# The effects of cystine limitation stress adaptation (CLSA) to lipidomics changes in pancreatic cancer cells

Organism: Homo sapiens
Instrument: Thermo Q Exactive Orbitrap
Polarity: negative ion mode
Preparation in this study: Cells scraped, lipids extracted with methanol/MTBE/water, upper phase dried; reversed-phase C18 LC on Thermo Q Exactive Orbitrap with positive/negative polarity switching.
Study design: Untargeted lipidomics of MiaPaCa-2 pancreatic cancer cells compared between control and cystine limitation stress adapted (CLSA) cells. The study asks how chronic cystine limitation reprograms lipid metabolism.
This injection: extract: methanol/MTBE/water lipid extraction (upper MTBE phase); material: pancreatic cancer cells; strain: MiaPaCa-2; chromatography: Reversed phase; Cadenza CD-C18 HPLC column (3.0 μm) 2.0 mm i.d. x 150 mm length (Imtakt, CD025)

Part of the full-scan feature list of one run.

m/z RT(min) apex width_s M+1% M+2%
168.9902 0.58 5.7e4 24 - -
269.1394 0.69 5.3e4 34 - -
505.2656 0.73 6.1e4 23 - -
333.9384 0.73 5.5e4 14 - -
440.1781 0.78 6.0e4 34 - -
233.0671 0.78 4.9e4 17 - -
381.1773 0.95 4.9e4 34 - -
473.1655 0.95 4.8e4 58 - -
254.9267 1.07 5.1e4 26 - -
159.9765 1.18 9.8e4 21 - -
255.0265 1.18 5.6e4 19 - -
453.1981 1.22 4.9e4 36 - -
407.1566 1.25 7.2e4 34 - -
431.2293 1.25 4.8e4 30 - -
492.2090 1.30 6.6e4 30 - -
461.1664 1.35 5.5e4 18 - -
444.9733 1.35 5.0e4 18 - -
470.1885 1.35 4.9e4 21 - -
281.0256 1.39 4.9e4 73 - -
471.1868 1.39 4.8e4 13 - -
191.9470 1.41 8.4e4 20 - -
256.9554 1.41 5.0e4 43 - -
380.1566 1.44 6.8e4 29 - -
269.1395 1.44 5.1e4 42 - -
207.9317 1.47 7.2e4 26 - -
299.9193 1.51 5.5e4 42 - -
593.2824 1.54 6.5e4 17 - -
533.2601 1.54 5.9e4 45 - -
175.9603 1.64 4.7e4 9 - -
505.2657 1.68 6.8e4 37 - -
346.1595 1.68 4.9e4 59 - -
159.9765 1.71 1.6e5 18 - -
145.9246 1.71 8.3e4 17 - -
160.9364 1.71 6.5e4 15 - -
503.1757 1.78 1.1e5 13 - -
150.8875 1.84 6.0e5 14 - -
210.8430 1.84 5.9e5 12 - -
160.9163 1.84 5.8e5 10 - -
270.7981 1.84 5.6e5 9 - -
472.7639 1.84 5.5e5 9 - -
257.9395 1.84 1.7e5 18 - -
198.0503 1.88 2.7e5 12 - -
348.0544 1.88 2.6e5 12 - -
487.3059 1.93 2.8e5 12 - -
371.0966 1.93 2.7e5 17 - -
307.0955 1.93 2.3e5 32 - -
385.1120 1.93 2.2e5 17 - -
149.0254 1.93 1.6e5 24 - -
429.1386 1.93 1.5e5 17 - -
373.1125 1.93 1.4e5 24 - -
399.1274 1.93 1.2e5 20 - -
308.0991 1.93 1.0e5 39 - -
487.1805 1.93 9.7e4 17 - -
459.1487 1.93 9.1e4 20 - -
471.1856 1.93 8.6e4 14 - -
457.1700 1.93 4.8e4 18 - -
217.1087 1.99 4.3e5 20 - -
161.0829 1.99 3.4e5 13 - -
151.0410 1.99 3.0e5 24 - -
213.1140 1.99 2.9e5 24 - -
233.1036 1.99 2.5e5 24 - -
197.0827 1.99 2.4e5 22 - -
305.1608 1.99 2.4e5 24 - -
293.0800 1.99 2.2e5 24 - -
277.1293 1.99 2.0e5 34 - -
291.1450 1.99 1.8e5 15 - -
203.0932 1.99 1.8e5 20 - -
160.9770 1.99 1.7e5 28 - -
343.1765 1.99 1.7e5 15 - -
179.0356 1.99 1.6e5 22 - -
279.1007 1.99 1.6e5 26 - -
295.0956 1.99 1.6e5 24 - -
163.0410 1.99 1.4e5 26 - -
411.1636 1.99 1.3e5 28 - -
321.1560 1.99 1.3e5 24 - -
337.1429 1.99 1.1e5 13 - -
269.1031 1.99 1.1e5 40 - -
365.1377 1.99 1.1e5 32 - -
228.0648 1.99 1.1e5 44 - -
327.1454 1.99 9.0e4 46 - -
251.0693 1.99 8.9e4 13 - -
154.0156 1.99 5.8e4 31 - -
201.1139 2.04 6.1e5 28 - -
232.0442 2.04 5.8e5 13 - -
152.0362 2.04 4.5e5 13 - -
231.1242 2.04 4.5e5 22 - -
157.0879 2.04 4.3e5 24 - -
150.0029 2.04 4.1e5 13 - -
271.1553 2.04 3.7e5 15 - -
463.1615 2.04 3.7e5 15 - -
268.8010 2.04 3.5e5 19 - -
211.0982 2.04 3.5e5 22 - -
179.0722 2.04 3.4e5 13 - -
165.0201 2.04 3.2e5 22 - -
245.1397 2.04 3.1e5 19 - -
242.1767 2.04 3.1e5 13 - -
203.1296 2.04 3.1e5 13 - -
303.1453 2.04 3.0e5 28 - -
255.1239 2.04 2.8e5 19 - -
488.2381 2.04 2.8e5 19 - -
287.1503 2.04 2.2e5 15 - -
237.0539 2.04 2.0e5 10 - -
323.0907 2.04 1.8e5 39 - -
285.1347 2.04 1.7e5 24 - -
309.1114 2.04 1.6e5 13 - -
215.8689 2.04 1.4e5 15 - -
281.1397 2.04 1.0e5 22 - -
321.1113 2.04 8.8e4 22 - -
335.1264 2.04 7.1e4 19 - -
269.1396 2.10 4.9e5 19 - -
181.8384 2.10 4.9e5 9 - -
215.1294 2.10 4.7e5 28 - -
229.1448 2.10 4.0e5 44 - -
283.0680 2.10 4.0e5 12 - -
199.1347 2.10 3.9e5 19 - -
491.1926 2.10 3.8e5 12 - -
227.1295 2.10 3.7e5 25 - -
257.1398 2.10 3.1e5 31 - -
255.1604 2.10 2.8e5 19 - -
447.1348 2.10 2.6e5 15 - -
166.0518 2.10 2.4e5 19 - -
185.1191 2.10 2.3e5 19 - -
217.1449 2.10 1.8e5 15 - -
315.1816 2.10 1.8e5 15 - -
325.1060 2.10 7.6e4 12 - -
256.8221 2.10 6.6e4 12 - -
277.1578 2.15 5.2e5 12 - -
295.1555 2.15 4.8e5 19 - -
431.1716 2.15 4.1e5 15 28 -
259.8161 2.15 4.1e5 12 - -
785.4789 2.15 4.1e5 12 - -
221.0825 2.15 3.9e5 22 - -
283.1916 2.15 3.6e5 19 - -
301.1659 2.15 2.9e5 19 - -
323.1504 2.15 2.8e5 12 - -
275.1502 2.15 2.8e5 19 - -
269.1759 2.15 2.6e5 15 - -
289.1215 2.15 2.4e5 12 - -
271.1915 2.15 1.8e5 15 - -
293.0497 2.15 1.4e5 12 - -
311.1505 2.15 1.2e5 15 - -
357.1924 2.15 7.6e4 19 - -
337.1063 2.15 7.6e4 22 - -
399.2031 2.15 7.0e4 19 - -
193.0876 2.19 6.0e5 15 - -
144.9244 2.19 5.3e5 9 - -
437.2415 2.19 4.9e5 19 - -
274.0002 2.19 4.3e5 12 - -
534.2274 2.19 4.0e5 12 - -
412.2189 2.19 2.9e5 12 - -
299.1505 2.19 2.5e5 22 - -
209.1553 2.19 2.3e5 19 - -
313.1660 2.19 2.2e5 19 - -
351.1215 2.19 2.1e5 36 - -
285.2073 2.19 2.0e5 39 - -
307.1764 2.19 1.8e5 12 - -
259.1551 2.19 1.7e5 33 - -
191.1086 2.19 1.7e5 9 - -
381.1326 2.19 1.5e5 19 - -
283.1552 2.19 1.4e5 19 - -
169.8349 2.19 1.4e5 15 - -
143.1086 2.19 1.1e5 20 - -
276.0348 2.19 1.1e5 22 - -
331.1766 2.19 1.1e5 28 - -
357.2283 2.19 1.1e5 12 - -
170.8341 2.19 1.1e5 15 - -
303.1815 2.19 1.0e5 25 - -
250.1450 2.19 9.9e4 22 - -
297.1476 2.19 9.6e4 12 - -
365.0242 2.19 9.5e4 12 - -
329.1973 2.19 9.4e4 25 - -
309.1710 2.24 4.6e5 19 - -
402.0069 2.24 4.5e5 22 - -
267.1602 2.24 4.2e5 15 - -
280.1555 2.24 2.0e5 10 - -
355.1767 2.24 1.9e5 25 - -
341.1608 2.24 1.4e5 30 - -
425.1591 2.24 1.4e5 22 - -
325.1662 2.24 9.5e4 22 - -
190.0153 2.24 8.2e4 20 - -
311.0903 2.24 7.9e4 15 - -
177.0928 2.24 7.7e4 13 - -
327.1817 2.24 7.6e4 33 - -
220.9685 2.24 6.9e4 22 - -
527.2707 2.30 6.0e5 13 - -
317.0783 2.30 4.5e5 13 - -
293.1760 2.30 4.5e5 19 18 -
276.1605 2.30 3.7e5 13 - -
201.1502 2.30 3.4e5 26 - -
211.1345 2.30 2.6e5 19 - -
311.2231 2.30 1.6e5 34 - -
195.1396 2.30 1.4e5 13 - -
571.1667 2.30 1.0e5 15 - -
343.2129 2.30 1.0e5 22 - -
483.2010 2.30 9.8e4 13 - -
281.1760 2.30 9.5e4 19 - -
435.2245 2.30 8.6e4 13 - -
301.2023 2.30 8.4e4 33 - -
499.1718 2.35 4.4e5 13 - -
423.1525 2.35 4.3e5 13 - -
